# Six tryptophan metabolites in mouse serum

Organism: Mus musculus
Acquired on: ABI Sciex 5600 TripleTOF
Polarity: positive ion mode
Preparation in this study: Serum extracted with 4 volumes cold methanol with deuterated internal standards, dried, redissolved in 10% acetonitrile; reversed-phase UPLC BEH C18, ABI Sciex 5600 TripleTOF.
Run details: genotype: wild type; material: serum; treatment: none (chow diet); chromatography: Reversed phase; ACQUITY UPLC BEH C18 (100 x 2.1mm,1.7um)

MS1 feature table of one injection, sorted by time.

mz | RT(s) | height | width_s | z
265.2514 | 1129 | 1.1e4 | 13 | 1
385.2591 | 1129 | 8.2e3 | 10 | 2
563.4035 | 1129 | 6.2e3 | 10 | 2
386.2571 | 1129 | 4.6e3 | 13 | 2
554.9214 | 1129 | 3.3e3 | 8 | -
376.2730 | 1129 | 3.1e3 | 13 | 2
815.6854 | 1129 | 2.8e3 | 10 | -
794.5669 | 1129 | 2.2e3 | 34 | 1
578.4173 | 1134 | 2.3e3 | 10 | -
767.5581 | 1134 | 2.2e3 | 26 | -
730.5350 | 1137 | 5.1e3 | 36 | 1
761.5761 | 1137 | 4.4e3 | 39 | -
811.5989 | 1137 | 3.2e3 | 41 | -
269.2469 | 1137 | 3.0e3 | 13 | 1
759.5700 | 1140 | 1.1e5 | 44 | -
890.7612 | 1140 | 3.1e3 | 36 | -
422.7605 | 1145 | 2.4e3 | 21 | 2
307.2618 | 1153 | 6.4e3 | 18 | 1
331.2622 | 1155 | 2.6e3 | 18 | 1
